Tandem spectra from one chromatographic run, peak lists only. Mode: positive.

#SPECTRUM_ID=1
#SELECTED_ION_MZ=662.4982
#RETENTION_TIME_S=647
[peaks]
{196.1297, 18} {218.1425, 76}
{219.0952, 21} {236.1129, 11}
{336.1391, 661} {337.1519, 141}
{338.1213, 30} {354.1419, 73}
{355.0863, 10} {449.2178, 271}
{450.1718, 84} {451.2479, 11}
{467.1800, 27} {468.2113, 17}
{549.2400, 999} {550.2278, 372}
{551.1974, 89} {563.1898, 14}
{643.3416, 23}
$$$$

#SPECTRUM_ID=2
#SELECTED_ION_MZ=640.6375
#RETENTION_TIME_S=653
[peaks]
{186.0245, 39} {196.1429, 999}
{197.0956, 108} {210.0855, 20}
{214.1338, 522} {215.1174, 61}
{268.1780, 18} {314.1546, 26}
{315.0176, 21} {397.9290, 13}
{399.1319, 38} {414.2569, 26}
{427.2599, 201} {428.2675, 72}
{445.1789, 51} {526.8557, 21}
{527.2476, 306} {528.2472, 125}
{529.2324, 27} {612.2616, 169}
{613.2147, 68} {622.2380, 19}
$$$$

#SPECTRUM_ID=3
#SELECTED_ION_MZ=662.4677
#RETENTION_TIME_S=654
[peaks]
{196.1029, 12} {218.1289, 60}
{219.1370, 13} {236.1445, 37}
{336.1372, 612} {337.1257, 147}
{338.1376, 20} {354.1770, 78}
{355.1702, 22} {430.3282, 28}
{431.2565, 16} {449.2385, 237}
{450.2135, 100} {467.3014, 19}
{477.2491, 16} {549.2241, 999}
{550.2302, 274} {551.2546, 46}
{642.2507, 11} {643.3083, 29}
{644.4335, 46} {645.3552, 17}
$$$$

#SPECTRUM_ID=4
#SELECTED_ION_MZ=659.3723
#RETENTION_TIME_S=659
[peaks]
{196.0727, 11} {218.0562, 35}
{232.0886, 15} {303.2667, 22}
{336.1518, 153} {428.3807, 16}
{449.2445, 66} {549.2908, 111}
{640.2938, 999} {641.2836, 547}
{642.3169, 187} {643.2698, 25}
$$$$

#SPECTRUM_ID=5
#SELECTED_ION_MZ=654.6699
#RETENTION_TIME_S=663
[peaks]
{186.1418, 74} {196.1567, 999}
{197.1502, 84} {200.1927, 36}
{210.1432, 818} {211.1953, 102}
{214.1502, 517} {215.1418, 62}
{228.1264, 279} {229.1804, 32}
{314.1525, 45} {427.2202, 96}
{441.2339, 256} {442.2398, 69}
{445.1569, 53} {459.1752, 39}
{527.2509, 98} {528.2466, 36}
{541.2710, 419} {542.2600, 170}
{626.3257, 270} {627.2869, 77}
$$$$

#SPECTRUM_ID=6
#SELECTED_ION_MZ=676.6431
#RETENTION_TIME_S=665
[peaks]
{218.0799, 96} {219.0806, 23}
{232.1057, 52} {236.1496, 42}
{336.1727, 650} {337.1361, 188}
{350.1649, 385} {351.1268, 80}
{352.1720, 30} {354.1768, 80}
{368.1102, 28} {449.2812, 138}
{450.2351, 38} {463.2440, 283}
{464.2507, 134} {481.2375, 32}
{549.2524, 519} {550.2164, 164}
{551.2676, 29} {563.2339, 999}
{564.2335, 418} {565.2810, 68}
$$$$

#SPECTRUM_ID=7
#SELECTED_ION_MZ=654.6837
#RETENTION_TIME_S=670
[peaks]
{186.1671, 44} {196.1306, 784}
{197.1487, 84} {200.1565, 28}
{210.1591, 999} {211.1552, 95}
{214.1328, 463} {215.1053, 40}
{228.1735, 287} {229.1615, 31}
{314.0984, 59} {427.2497, 137}
{441.2726, 250} {442.2011, 63}
{445.2138, 55} {459.1617, 36}
{527.2749, 188} {528.2354, 47}
{541.2649, 303} {542.2382, 74}
{626.2595, 209} {627.1844, 37}
$$$$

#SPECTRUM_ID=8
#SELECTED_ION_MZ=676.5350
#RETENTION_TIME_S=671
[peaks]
{218.1239, 64} {232.1456, 43}
{236.1269, 23} {336.1709, 600}
{337.1483, 204} {350.1512, 234}
{351.1894, 81} {352.1876, 16}
{354.1640, 65} {368.2103, 58}
{369.1929, 22} {449.2434, 138}
{450.2482, 17} {463.2578, 275}
{464.2397, 60} {481.2408, 17}
{549.2512, 431} {550.2736, 159}
{551.2075, 30} {563.2587, 999}
{564.2624, 350} {565.2338, 96}
$$$$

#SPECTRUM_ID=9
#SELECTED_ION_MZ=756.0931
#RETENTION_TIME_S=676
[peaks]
{421.1474, 52} {445.5292, 60}
{470.2157, 47} {481.0891, 181}
{483.1277, 229} {495.1574, 88}
{496.2535, 51} {497.1003, 467}
{498.0427, 76} {501.0452, 77}
{513.1962, 521} {522.0574, 103}
{574.1466, 69} {594.8971, 70}
{640.0844, 50} {654.2769, 999}
{655.2676, 233} {656.2026, 75}
{698.3350, 63} {710.2352, 57}
{736.5857, 58} {746.8967, 63}
$$$$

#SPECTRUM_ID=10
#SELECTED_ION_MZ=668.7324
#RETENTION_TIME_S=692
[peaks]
{196.1158, 182} {200.1434, 72}
{210.1427, 999} {211.1702, 138}
{214.0995, 144} {228.1260, 349}
{229.1509, 44} {328.1278, 38}
{414.1789, 34} {441.2466, 127}
{442.1874, 24} {455.2300, 109}
{456.2269, 31} {459.0344, 46}
{459.2620, 44} {541.2506, 212}
{542.2751, 88} {555.2228, 103}
{556.3057, 43} {640.3360, 88}
{641.1609, 38} {650.3512, 25}
$$$$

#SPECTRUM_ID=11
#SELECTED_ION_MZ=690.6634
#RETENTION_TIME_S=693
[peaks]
{210.1292, 30} {218.1023, 31}
{232.0822, 95} {336.1499, 279}
{337.1974, 144} {350.1683, 710}
{351.1862, 155} {352.1230, 29}
{354.1565, 45} {368.1134, 64}
{369.1721, 42} {463.2531, 279}
{464.2475, 93} {477.2633, 130}
{478.2875, 51} {481.1936, 26}
{563.2508, 999} {564.2417, 375}
{565.2589, 84} {577.2449, 447}
{578.2438, 196} {579.2984, 41}
$$$$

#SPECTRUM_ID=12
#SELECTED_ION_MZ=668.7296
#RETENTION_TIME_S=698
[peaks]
{196.1057, 188} {197.1660, 41}
{200.0719, 34} {210.1492, 999}
{211.1152, 184} {214.0869, 107}
{228.1378, 290} {229.1582, 46}
{314.1962, 34} {413.2475, 21}
{441.2410, 164} {455.2831, 60}
{456.3130, 19} {458.8482, 29}
{459.2563, 36} {460.2759, 21}
{473.1873, 27} {541.2726, 202}
{542.2743, 58} {555.2581, 110}
{556.2671, 28} {640.2838, 132}
$$$$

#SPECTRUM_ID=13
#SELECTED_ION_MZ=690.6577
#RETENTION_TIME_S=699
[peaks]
{218.1404, 31} {232.1371, 129}
{250.1638, 30} {336.1719, 338}
{337.1856, 66} {350.1649, 716}
{351.1523, 207} {352.1704, 47}
{354.1541, 41} {355.1617, 21}
{368.1616, 108} {369.2128, 34}
{463.2178, 230} {464.2116, 83}
{477.2623, 119} {478.2750, 32}
{563.2739, 999} {564.2273, 399}
{565.2515, 73} {577.2902, 589}
{578.2485, 193} {579.2869, 46}
$$$$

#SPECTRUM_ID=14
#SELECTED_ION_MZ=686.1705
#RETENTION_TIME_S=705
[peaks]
{210.1408, 11} {667.6420, 17}
{668.3682, 999} {669.3143, 399}
{670.3190, 103}
$$$$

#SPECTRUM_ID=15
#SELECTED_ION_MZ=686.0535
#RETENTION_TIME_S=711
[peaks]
{210.1521, 12} {668.3508, 999}
{669.2920, 351} {670.3262, 82}
$$$$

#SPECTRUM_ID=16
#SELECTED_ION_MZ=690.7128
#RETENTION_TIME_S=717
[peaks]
{218.0822, 47} {232.1310, 117}
{250.1419, 41} {254.0767, 25}
{336.1306, 304} {337.1714, 58}
{350.1817, 600} {351.1692, 151}
{352.1895, 29} {354.1630, 45}
{368.1487, 103} {463.2273, 271}
{464.2567, 77} {465.2875, 32}
{477.2701, 142} {478.2459, 56}
{563.2666, 999} {564.2462, 355}
{565.2779, 68} {577.2593, 648}
{578.2662, 241} {579.2723, 39}
$$$$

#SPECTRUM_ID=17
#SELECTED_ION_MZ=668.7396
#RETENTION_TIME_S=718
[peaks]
{196.0872, 196} {199.9570, 30}
{201.0918, 25} {210.1322, 999}
{211.1474, 206} {214.0860, 152}
{224.1208, 44} {228.0802, 286}
{229.0903, 57} {328.1339, 40}
{441.2466, 188} {442.2050, 32}
{455.2287, 56} {456.2646, 27}
{459.1471, 52} {460.1069, 34}
{541.2903, 283} {542.3459, 67}
{555.2519, 100} {556.2693, 41}
{640.2944, 118} {641.3510, 53}
$$$$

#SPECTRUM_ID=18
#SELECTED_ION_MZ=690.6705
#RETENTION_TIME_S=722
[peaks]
{218.1055, 25} {232.1713, 109}
{250.0730, 40} {336.1497, 472}
{337.1156, 72} {350.2041, 584}
{351.1625, 117} {352.1752, 69}
{354.2328, 48} {368.1738, 53}
{369.2333, 25} {463.2587, 320}
{464.2401, 70} {477.2162, 101}
{478.2377, 27} {481.1958, 28}
{563.2372, 999} {564.2387, 302}
{565.3146, 70} {577.2797, 468}
{578.2651, 206} {579.2335, 70}
$$$$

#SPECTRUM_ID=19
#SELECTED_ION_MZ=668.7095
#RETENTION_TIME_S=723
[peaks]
{196.1685, 188} {200.1337, 54}
{210.1403, 999} {211.0594, 117}
{212.1205, 24} {214.1006, 184}
{215.1460, 23} {224.9907, 26}
{228.1305, 363} {229.1314, 28}
{441.2410, 141} {442.2145, 49}
{455.2024, 67} {456.2802, 38}
{459.2085, 37} {541.2208, 334}
{542.2594, 91} {555.2529, 131}
{640.1859, 99} {640.3596, 34}
{641.2822, 26} {650.4077, 25}
$$$$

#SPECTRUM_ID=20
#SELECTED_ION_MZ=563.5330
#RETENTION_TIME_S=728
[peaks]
{224.1785, 59} {246.1242, 210}
{247.1678, 31} {251.0882, 48}
{277.2575, 38} {299.0488, 26}
{307.1531, 24} {317.1262, 30}
{335.1541, 307} {336.1553, 30}
{351.1245, 34} {365.1367, 55}
{366.0789, 28} {378.1920, 23}
{403.1642, 23} {449.2364, 999}
{450.2215, 253} {451.2338, 35}
{464.2124, 32} {465.0966, 45}
{467.1346, 17} {492.2672, 21}
$$$$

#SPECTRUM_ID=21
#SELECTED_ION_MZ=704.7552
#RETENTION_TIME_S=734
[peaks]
{210.1782, 16} {232.1265, 86}
{233.1739, 32} {250.0853, 19}
{350.1714, 616} {351.1907, 143}
{352.1970, 27} {368.1782, 97}
{477.2373, 191} {478.2410, 75}
{495.2185, 19} {577.2701, 999}
{578.2572, 396} {579.2338, 79}
{662.3192, 11}
$$$$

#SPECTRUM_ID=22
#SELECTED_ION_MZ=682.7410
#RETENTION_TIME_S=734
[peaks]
{200.1001, 78} {210.1548, 999}
{211.1566, 130} {212.1638, 18}
{228.1384, 444} {229.2061, 42}
{328.1738, 51} {455.2339, 179}
{456.3403, 50} {459.1836, 11}
{472.9918, 24} {473.2148, 33}
{473.7980, 12} {474.2148, 11}
{555.2644, 314} {556.2996, 87}
{557.0880, 15} {653.5864, 10}
{654.2798, 69} {655.3224, 42}
{665.2039, 12} {677.2762, 23}
$$$$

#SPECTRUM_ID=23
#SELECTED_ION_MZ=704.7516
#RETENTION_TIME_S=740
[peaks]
{210.0604, 13} {232.1360, 122}
{233.1441, 12} {250.1348, 16}
{350.1646, 643} {351.1880, 169}
{352.1684, 24} {368.1604, 89}
{369.1779, 25} {433.3166, 14}
{477.2606, 206} {478.2082, 64}
{479.1776, 13} {495.2528, 16}
{577.2676, 999} {578.2477, 372}
{579.2540, 64}
$$$$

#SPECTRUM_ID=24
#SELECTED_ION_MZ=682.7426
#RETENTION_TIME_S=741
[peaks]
{200.0989, 56} {210.1238, 999}
{211.1543, 107} {212.0395, 22}
{228.1216, 326} {229.2035, 40}
{242.0021, 11} {328.1374, 34}
{329.2278, 18} {427.3065, 25}
{455.2499, 219} {456.2242, 59}
{472.9077, 10} {473.2075, 19}
{474.2334, 23} {554.6979, 19}
{555.2684, 327} {556.2831, 97}
{557.1940, 51} {653.9570, 12}
{654.3256, 89} {655.2969, 16}
$$$$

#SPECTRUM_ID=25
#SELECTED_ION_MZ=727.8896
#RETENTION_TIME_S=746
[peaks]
{210.1459, 126} {211.1481, 35}
{228.1581, 63} {229.2086, 11}
{455.2657, 51} {473.2538, 18}
{555.2924, 31} {556.3323, 20}
{654.4715, 13} {681.8364, 14}
{682.3595, 999} {683.2827, 354}
{684.3126, 69}
$$$$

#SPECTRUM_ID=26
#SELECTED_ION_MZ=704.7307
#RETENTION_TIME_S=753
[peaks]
{232.0956, 104} {233.1530, 31}
{250.1364, 35} {251.0403, 12}
{350.1718, 644} {351.1585, 186}
{352.1273, 16} {364.2449, 24}
{365.1469, 11} {368.1523, 90}
{369.1839, 28} {477.2699, 228}
{478.2281, 73} {479.1810, 18}
{495.2217, 13} {496.2430, 12}
{577.2917, 999} {578.2488, 336}
{579.2837, 55} {591.2271, 27}
{660.2809, 12}
$$$$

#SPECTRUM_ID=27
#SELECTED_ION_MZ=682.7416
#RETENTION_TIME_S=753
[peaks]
{196.1265, 11} {200.1373, 59}
{210.1187, 999} {211.1461, 124}
{214.1420, 16} {224.1254, 24}
{228.1424, 337} {229.1202, 44}
{328.1884, 39} {427.0483, 12}
{455.2407, 172} {456.2143, 52}
{457.2249, 17} {459.0301, 12}
{472.9800, 14} {473.2128, 21}
{474.2717, 14} {555.3014, 299}
{556.3076, 100} {557.3093, 18}
{654.3622, 86} {655.3300, 30}
$$$$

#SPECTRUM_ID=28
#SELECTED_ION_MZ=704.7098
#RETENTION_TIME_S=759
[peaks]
{232.0628, 78} {233.2067, 14}
{250.1074, 18} {350.1498, 672}
{351.1964, 157} {352.1548, 12}
{364.2014, 15} {368.1739, 82}
{369.2063, 13} {477.2854, 205}
{478.2823, 91} {495.2602, 18}
{496.2383, 11} {577.2684, 999}
{578.2253, 399} {579.2233, 71}
{591.2426, 27} {592.2549, 14}
$$$$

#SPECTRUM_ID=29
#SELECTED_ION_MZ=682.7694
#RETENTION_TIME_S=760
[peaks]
{200.1643, 38} {210.1504, 999}
{211.1429, 127} {212.1127, 11}
{214.1405, 10} {224.1629, 52}
{228.1184, 361} {229.1887, 46}
{327.2974, 10} {328.1496, 48}
{409.0222, 13} {426.9801, 19}
{455.2280, 219} {456.2704, 55}
{472.7309, 14} {473.2301, 26}
{474.3020, 17} {555.2612, 243}
{556.2816, 98} {557.2817, 15}
{654.3409, 83} {655.3322, 41}
$$$$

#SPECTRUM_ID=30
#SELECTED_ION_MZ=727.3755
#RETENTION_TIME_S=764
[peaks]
{210.1416, 150} {228.1512, 64}
{417.2568, 34} {435.3127, 309}
{436.2747, 108} {437.2462, 28}
{453.2708, 217} {454.3156, 70}
{455.2612, 45} {555.2692, 69}
{556.2875, 24} {682.3405, 999}
{683.3021, 423} {695.0733, 31}
{695.4319, 24} {696.3434, 32}
{706.0374, 42} {706.6124, 24}
{706.9935, 77} {707.3348, 31}
{707.8705, 29} {708.2593, 53}
$$$$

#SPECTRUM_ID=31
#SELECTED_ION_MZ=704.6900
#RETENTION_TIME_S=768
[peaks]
{218.1468, 13} {232.1567, 72}
{233.1445, 17} {250.1515, 47}
{350.1873, 646} {351.2044, 170}
{352.2118, 26} {364.1706, 36}
{368.2003, 101} {369.2713, 32}
{477.2715, 299} {478.2623, 77}
{479.3407, 11} {495.2184, 25}
{577.2832, 999} {578.2599, 373}
{579.2512, 69} {591.3280, 25}
$$$$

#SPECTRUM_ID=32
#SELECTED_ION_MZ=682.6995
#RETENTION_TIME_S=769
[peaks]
{200.1221, 35} {210.1472, 999}
{211.1339, 148} {224.1355, 24}
{228.1190, 390} {229.0883, 61}
{328.2280, 31} {455.2361, 172}
{456.2091, 26} {472.2683, 17}
{472.9915, 17} {473.2557, 37}
{527.0656, 16} {555.2059, 322}
{556.2655, 65} {557.1177, 10}
{557.2943, 18} {569.2411, 17}
{654.3360, 71} {654.9832, 20}
{655.3525, 21} {664.3443, 13}
$$$$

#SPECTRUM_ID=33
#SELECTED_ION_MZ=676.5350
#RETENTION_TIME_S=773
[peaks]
{218.0787, 73} {232.1206, 63}
{236.1153, 30} {336.1543, 565}
{337.1837, 187} {338.1520, 37}
{350.1829, 276} {351.0858, 45}
{352.1449, 27} {354.1447, 91}
{368.1996, 46} {449.2209, 117}
{463.2089, 266} {464.2545, 84}
{549.2487, 477} {550.2472, 181}
{551.1726, 30} {563.2672, 999}
{564.2651, 269} {565.2057, 49}
{632.4282, 25} {657.3766, 24}
$$$$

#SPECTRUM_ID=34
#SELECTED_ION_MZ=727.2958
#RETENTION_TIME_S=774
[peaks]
{210.1323, 236} {211.1100, 25}
{228.1565, 70} {417.3036, 16}
{435.2720, 152} {436.2512, 31}
{437.2474, 19} {453.2881, 104}
{454.2673, 38} {455.2839, 55}
{473.2039, 16} {555.2794, 32}
{556.3258, 15} {654.3248, 17}
{655.3027, 16} {682.3245, 999}
{683.2686, 358} {695.3066, 25}
{696.1298, 15} {706.1866, 21}
{706.9865, 37} {707.4707, 33}
$$$$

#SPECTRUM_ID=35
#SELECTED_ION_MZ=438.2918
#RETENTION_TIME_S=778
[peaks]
{202.1308, 25} {214.0845, 345}
{215.0688, 40} {228.1005, 27}
{240.1211, 122} {241.0293, 21}
{242.1136, 27} {270.1361, 61}
{271.2045, 19} {282.1458, 77}
{283.1981, 13} {284.1612, 25}
{298.1072, 40} {308.1600, 35}
{324.1849, 17} {340.2176, 13}
{409.3951, 121} {410.3684, 26}
{418.4155, 14} {420.2704, 999}
{421.2703, 373} {422.2859, 21}
$$$$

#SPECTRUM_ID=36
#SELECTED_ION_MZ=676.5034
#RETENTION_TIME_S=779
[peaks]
{218.1351, 96} {232.1251, 46}
{336.1876, 668} {337.1315, 157}
{350.1797, 302} {351.1434, 94}
{354.1909, 53} {368.1551, 90}
{449.1930, 86} {450.2580, 64}
{463.2158, 332} {464.2542, 70}
{465.1212, 37} {507.1878, 38}
{549.2263, 418} {550.2844, 109}
{551.3027, 28} {563.2477, 999}
{564.2343, 320} {565.2092, 115}
{668.3059, 31} {674.4432, 29}
$$$$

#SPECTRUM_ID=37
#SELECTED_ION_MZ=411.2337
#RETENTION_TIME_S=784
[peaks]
{173.1219, 63} {175.1020, 61}
{190.0785, 33} {191.0832, 206}
{213.1013, 48} {215.1288, 108}
{219.2188, 32} {231.2173, 47}
{251.1354, 29} {267.0825, 88}
{268.1514, 41} {269.1873, 79}
{283.1558, 44} {285.1443, 59}
{295.1139, 33} {309.1945, 32}
{323.1934, 72} {325.1701, 53}
{341.2016, 28} {391.2997, 71}
{393.2965, 999} {394.2734, 357}
$$$$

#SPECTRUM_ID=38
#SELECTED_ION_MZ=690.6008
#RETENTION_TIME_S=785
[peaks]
{218.1273, 57} {232.1373, 99}
{336.1389, 329} {337.1860, 36}
{350.1413, 585} {351.1552, 123}
{352.2761, 48} {354.2016, 62}
{368.2137, 65} {463.1854, 139}
{464.2606, 125} {477.2125, 75}
{478.2604, 44} {563.2736, 999}
{564.2490, 313} {565.3339, 49}
{577.2247, 486} {578.2437, 154}
{579.2480, 56} {671.2614, 43}
{672.4430, 30} {682.3886, 30}
$$$$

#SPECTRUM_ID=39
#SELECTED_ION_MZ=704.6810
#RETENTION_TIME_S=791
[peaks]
{210.1049, 13} {232.1162, 85}
{233.1534, 15} {250.1411, 22}
{267.9020, 18} {350.1869, 653}
{351.1780, 200} {352.1711, 36}
{364.2063, 28} {368.1441, 101}
{369.2140, 21} {410.3160, 15}
{477.2449, 230} {478.2592, 72}
{495.2041, 20} {577.2666, 999}
{578.2448, 352} {579.2451, 65}
{590.2152, 13} {591.3096, 22}
{683.9558, 13} {702.4786, 14}
$$$$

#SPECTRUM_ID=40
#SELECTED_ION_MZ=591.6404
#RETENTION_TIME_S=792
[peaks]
{224.1827, 28} {246.1323, 120}
{247.1488, 20} {251.1060, 61}
{335.1481, 42} {336.2080, 21}
{345.1452, 18} {363.2322, 221}
{364.2332, 21} {365.1104, 140}
{366.1611, 29} {378.1494, 78}
{379.1366, 39} {431.2643, 22}
{477.2474, 999} {478.2268, 264}
{479.1180, 21} {492.1963, 63}
{547.1402, 22} {572.3828, 39}
{573.3396, 21} {574.3733, 19}
$$$$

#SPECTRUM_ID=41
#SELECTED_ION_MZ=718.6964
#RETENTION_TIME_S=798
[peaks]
{232.0918, 76} {233.1452, 16}
{246.1647, 71} {264.1919, 16}
{350.1837, 160} {351.2000, 49}
{364.2044, 486} {365.2189, 134}
{366.2045, 15} {368.1309, 40}
{369.1590, 14} {382.1701, 57}
{477.2664, 81} {478.2666, 30}
{491.2398, 149} {492.2321, 46}
{591.2670, 999} {592.2751, 397}
{593.2188, 61} {605.2944, 42}
{606.3207, 15} {674.3845, 15}
$$$$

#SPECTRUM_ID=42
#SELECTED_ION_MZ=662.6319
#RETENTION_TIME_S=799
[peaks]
{218.1105, 78} {219.1316, 38}
{236.2259, 24} {317.0852, 19}
{336.1488, 508} {337.1865, 157}
{338.1849, 21} {354.1395, 100}
{380.3073, 539} {381.2767, 123}
{382.3211, 25} {449.2458, 266}
{450.2144, 73} {451.3013, 19}
{467.1465, 17} {549.2779, 999}
{550.2161, 268} {551.1691, 83}
{607.2728, 46} {608.4830, 15}
{609.2776, 14} {636.3044, 17}
$$$$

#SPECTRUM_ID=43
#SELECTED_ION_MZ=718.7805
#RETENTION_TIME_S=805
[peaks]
{232.1061, 90} {246.1133, 60}
{250.0749, 23} {264.1901, 18}
{350.1664, 251} {351.1840, 34}
{364.1779, 449} {365.1835, 152}
{366.1831, 21} {368.1464, 24}
{382.1933, 66} {477.2206, 79}
{478.3030, 49} {491.2208, 160}
{492.2572, 65} {495.1809, 14}
{535.4281, 14} {591.2794, 999}
{592.2650, 425} {593.2755, 70}
{675.3278, 12} {702.5998, 19}
$$$$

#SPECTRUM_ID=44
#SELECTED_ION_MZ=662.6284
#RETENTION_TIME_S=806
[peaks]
{196.0227, 15} {218.0891, 56}
{236.1954, 40} {336.1528, 725}
{337.1243, 151} {338.1243, 38}
{354.1958, 58} {355.1798, 37}
{380.3193, 123} {381.3474, 36}
{449.1724, 329} {450.2137, 113}
{451.2318, 15} {463.2981, 15}
{483.8297, 15} {489.2578, 19}
{549.2314, 999} {550.2501, 358}
{551.2067, 130} {552.2145, 47}
{607.2531, 137} {608.2982, 37}
$$$$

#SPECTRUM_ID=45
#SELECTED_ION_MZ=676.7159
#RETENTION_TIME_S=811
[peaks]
{218.0606, 69} {232.0656, 62}
{233.2030, 45} {336.1531, 583}
{337.1197, 132} {350.1903, 324}
{351.1439, 72} {354.1905, 63}
{355.1069, 34} {368.1752, 43}
{449.2174, 127} {450.2435, 41}
{463.1991, 229} {464.2479, 48}
{549.2476, 448} {550.2633, 201}
{551.2394, 35} {563.2660, 999}
{564.2299, 458} {565.2567, 107}
{659.5110, 43} {660.3428, 38}
$$$$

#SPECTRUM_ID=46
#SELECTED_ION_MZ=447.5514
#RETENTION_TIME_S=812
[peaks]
{263.1148, 145} {264.1464, 247}
{266.0217, 285} {278.3041, 166}
{281.2405, 201} {311.2095, 113}
{316.1777, 187} {325.1154, 333}
{327.3344, 199} {344.1779, 478}
{369.3354, 235} {393.0533, 149}
{398.3654, 110} {407.1742, 224}
{415.0552, 344} {416.3648, 124}
{420.2405, 257} {428.3284, 999}
{429.1133, 420} {429.3051, 150}
{430.3184, 503} {431.3943, 223}
$$$$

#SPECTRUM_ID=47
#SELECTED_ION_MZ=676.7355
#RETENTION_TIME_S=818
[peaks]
{218.1213, 72} {232.1599, 56}
{236.1459, 36} {336.1720, 597}
{337.1682, 171} {338.1670, 32}
{350.1762, 346} {351.1301, 121}
{352.1154, 28} {354.1406, 71}
{368.2226, 33} {449.2309, 136}
{450.2297, 27} {463.2107, 182}
{464.2360, 75} {465.2160, 31}
{549.2638, 430} {550.2577, 189}
{551.2333, 36} {563.2642, 999}
{564.2515, 340} {565.2386, 72}
$$$$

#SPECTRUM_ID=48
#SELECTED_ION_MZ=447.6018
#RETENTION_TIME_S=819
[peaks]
{133.0697, 215} {151.0572, 203}
{236.9907, 157} {283.0240, 231}
{307.1685, 376} {366.3636, 154}
{375.1930, 154} {378.3330, 259}
{392.4125, 200} {401.0853, 196}
{410.4065, 155} {412.3360, 317}
{415.1550, 159} {417.2719, 178}
{420.3120, 223} {428.3558, 999}
{429.1793, 721} {429.4842, 191}
{430.4487, 305} {431.1274, 191}
{431.4618, 214} {441.2942, 209}
$$$$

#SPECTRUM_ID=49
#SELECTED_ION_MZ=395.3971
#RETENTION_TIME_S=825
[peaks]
{213.2058, 77} {227.1257, 85}
{237.2022, 73} {241.1818, 113}
{251.1897, 271} {252.1910, 73}
{253.1730, 134} {269.1931, 366}
{270.1628, 93} {271.1303, 138}
{293.2068, 354} {294.1881, 111}
{297.1827, 78} {307.2128, 209}
{311.1779, 945} {312.1678, 215}
{325.2272, 153} {326.2382, 109}
{335.2120, 105} {376.3476, 380}
{377.2800, 999} {378.2960, 327}
$$$$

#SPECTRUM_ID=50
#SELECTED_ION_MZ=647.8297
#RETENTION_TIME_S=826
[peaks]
{235.0283, 83} {273.0106, 31}
{291.1259, 83} {292.1695, 25}
{329.1366, 127} {330.1478, 28}
{347.1516, 95} {348.0718, 26}
{385.1735, 244} {386.1630, 74}
{403.2256, 42} {423.1884, 32}
{441.2592, 999} {442.2520, 293}
{443.2291, 39} {479.2040, 39}
{535.2939, 87} {536.3127, 37}
{549.2731, 32} {591.3090, 433}
{592.3124, 112} {593.3417, 32}
$$$$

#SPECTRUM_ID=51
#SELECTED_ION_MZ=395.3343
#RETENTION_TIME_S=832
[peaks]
{213.1504, 96} {227.1304, 434}
{228.1447, 142} {241.2541, 85}
{251.1566, 243} {253.1700, 146}
{267.1344, 85} {268.1371, 116}
{269.1681, 231} {271.2064, 135}
{283.2007, 114} {293.2054, 289}
{296.3705, 96} {307.1505, 144}
{311.1772, 850} {324.1940, 121}
{325.2114, 113} {326.3445, 111}
{375.2466, 695} {376.2896, 948}
{377.2779, 999} {378.3348, 532}
$$$$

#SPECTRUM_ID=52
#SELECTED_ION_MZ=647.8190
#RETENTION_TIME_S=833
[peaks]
{235.0462, 49} {273.0591, 29}
{291.0870, 62} {292.1201, 22}
{311.1562, 22} {329.1509, 96}
{336.1484, 42} {347.1529, 117}
{368.2010, 22} {385.1744, 281}
{386.2089, 108} {387.1891, 23}
{403.2530, 22} {441.2560, 999}
{442.1973, 256} {443.2578, 23}
{535.2621, 133} {536.2517, 70}
{591.3499, 380} {592.3496, 150}
{593.3440, 31} {613.3592, 26}
$$$$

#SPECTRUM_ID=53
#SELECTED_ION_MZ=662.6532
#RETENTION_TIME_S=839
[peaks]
{218.0821, 85} {236.1190, 17}
{336.1389, 567} {337.1492, 116}
{338.1151, 21} {354.1540, 92}
{380.3216, 21} {449.2010, 255}
{450.2457, 60} {451.1746, 18}
{461.2982, 15} {467.2707, 23}
{489.2769, 19} {495.1962, 19}
{549.2411, 999} {550.2359, 324}
{551.2639, 124} {552.2895, 18}
{607.3226, 56} {608.1781, 15}
{645.3708, 27} {660.4088, 38}
$$$$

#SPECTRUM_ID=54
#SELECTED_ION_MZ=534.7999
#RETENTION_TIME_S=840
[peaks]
{255.3229, 13} {256.2644, 999}
{257.2398, 149} {264.2773, 20}
{278.3004, 16} {282.2600, 398}
{283.2383, 66} {284.3141, 24}
{292.2575, 12} {296.2822, 127}
{297.3243, 32} {372.2267, 47}
{373.3441, 13} {431.3237, 78}
{432.2661, 18} {474.4297, 16}
{506.5307, 48} {507.5527, 24}
{515.3635, 12} {516.5876, 236}
{517.5604, 86} {518.4294, 22}
$$$$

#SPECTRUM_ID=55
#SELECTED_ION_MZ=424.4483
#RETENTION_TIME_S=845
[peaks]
{128.1100, 16} {154.0855, 19}
{296.3706, 101} {332.3671, 11}
{338.3791, 32} {350.3463, 126}
{351.3283, 44} {352.3806, 20}
{360.3837, 44} {361.3958, 19}
{378.4210, 26} {379.3898, 11}
{388.3462, 26} {389.3767, 12}
{396.4021, 66} {397.3577, 25}
{406.3629, 999} {407.3372, 294}
{408.3610, 38}
$$$$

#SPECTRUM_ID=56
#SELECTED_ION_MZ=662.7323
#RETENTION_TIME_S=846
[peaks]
{218.0928, 63} {219.1771, 12}
{236.0621, 18} {296.3179, 15}
{336.1516, 564} {337.1280, 161}
{338.1830, 26} {354.1094, 57}
{355.1216, 14} {368.3882, 22}
{449.2376, 255} {450.2200, 102}
{451.1469, 17} {495.1876, 16}
{538.1667, 19} {549.2380, 999}
{550.2551, 307} {551.2301, 126}
{552.1746, 14} {607.2825, 85}
{608.2064, 13} {625.4028, 15}
$$$$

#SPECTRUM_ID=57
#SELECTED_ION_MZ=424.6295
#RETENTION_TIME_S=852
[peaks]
{128.1096, 23} {296.3638, 77}
{297.2895, 45} {350.3224, 195}
{351.3104, 38} {352.3289, 14}
{360.3565, 95} {361.3810, 16}
{378.3776, 35} {388.2628, 46}
{389.3183, 18} {396.3730, 91}
{405.3356, 15} {405.9916, 18}
{406.3322, 999} {407.3531, 357}
{408.4007, 39}
$$$$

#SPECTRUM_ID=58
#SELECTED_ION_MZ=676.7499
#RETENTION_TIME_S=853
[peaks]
{218.1141, 82} {232.0679, 28}
{236.0706, 26} {250.0654, 22}
{336.1735, 541} {337.1737, 114}
{350.1814, 290} {351.1705, 72}
{352.1962, 23} {354.1393, 69}
{355.1443, 20} {368.1935, 44}
{449.2491, 124} {450.2262, 37}
{463.2185, 190} {464.2407, 65}
{549.2726, 467} {550.2457, 165}
{551.3341, 25} {563.2582, 999}
{564.2452, 354} {565.2162, 60}
$$$$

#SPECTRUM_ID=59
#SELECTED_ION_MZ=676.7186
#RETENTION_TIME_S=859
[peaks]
{218.1243, 70} {232.1967, 48}
{236.1439, 53} {336.1574, 663}
{337.1044, 115} {338.1359, 28}
{350.1807, 331} {351.1541, 66}
{354.1639, 118} {355.1769, 25}
{368.0998, 37} {449.2422, 119}
{450.2588, 37} {463.2280, 242}
{464.2204, 82} {481.2611, 21}
{482.3298, 22} {549.2511, 505}
{550.2135, 214} {563.2496, 999}
{564.2715, 347} {565.2144, 89}
$$$$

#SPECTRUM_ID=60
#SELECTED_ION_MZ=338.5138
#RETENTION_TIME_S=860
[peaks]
{109.1437, 58} {111.1457, 115}
{135.1298, 134} {142.1339, 57}
{149.1237, 99} {163.1445, 102}
{170.1076, 40} {177.0838, 53}
{205.1728, 107} {207.0910, 73}
{212.2095, 84} {221.1855, 90}
{233.1816, 68} {240.2785, 39}
{254.2677, 59} {265.1965, 46}
{268.0968, 53} {303.2713, 879}
{304.2727, 232} {305.2685, 41}
{321.3238, 999} {322.3427, 215}
$$$$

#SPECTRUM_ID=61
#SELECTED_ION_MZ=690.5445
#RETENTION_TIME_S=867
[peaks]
{232.1546, 94} {250.1228, 24}
{336.1591, 327} {337.1390, 114}
{350.1755, 740} {351.1924, 145}
{354.1224, 31} {368.2245, 90}
{369.1384, 55} {463.2185, 197}
{464.2597, 54} {465.2340, 24}
{477.2397, 99} {563.2487, 999}
{564.2636, 352} {565.2670, 98}
{577.2695, 597} {578.2332, 213}
{579.2941, 79} {643.3712, 22}
{646.3113, 24} {688.6671, 55}
$$$$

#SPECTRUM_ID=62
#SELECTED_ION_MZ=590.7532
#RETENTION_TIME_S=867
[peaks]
{294.3641, 369} {295.3022, 67}
{296.3405, 261} {297.2441, 29}
{310.2896, 29} {312.3099, 999}
{313.3549, 245} {324.2650, 27}
{338.3502, 493} {339.4079, 95}
{392.2276, 30} {459.2405, 28}
{525.0823, 44} {541.1221, 34}
{545.3442, 25} {547.8220, 22}
{548.5746, 23} {562.4512, 60}
{563.7312, 34} {572.5184, 599}
{573.4983, 205} {574.6595, 74}
$$$$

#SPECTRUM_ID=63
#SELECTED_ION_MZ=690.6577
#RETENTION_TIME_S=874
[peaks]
{218.1214, 28} {232.0684, 71}
{233.1324, 37} {336.1502, 258}
{337.1545, 102} {350.2017, 697}
{351.2396, 150} {354.1683, 50}
{368.1436, 68} {463.2234, 210}
{464.3060, 50} {477.2717, 143}
{563.2538, 999} {564.2543, 383}
{565.2676, 77} {572.4623, 37}
{577.2592, 558} {578.2426, 181}
{579.2648, 71} {653.4276, 25}
{673.5669, 27} {686.4202, 27}
$$$$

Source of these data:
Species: Fungi
MS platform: amaZon X
Preparation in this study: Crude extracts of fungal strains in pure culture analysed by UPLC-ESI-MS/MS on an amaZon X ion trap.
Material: crude extract of pure fungal culture
Method: UPLC-ESI-MS/MS, amaZon X
Setting: root endosphere isolate
Data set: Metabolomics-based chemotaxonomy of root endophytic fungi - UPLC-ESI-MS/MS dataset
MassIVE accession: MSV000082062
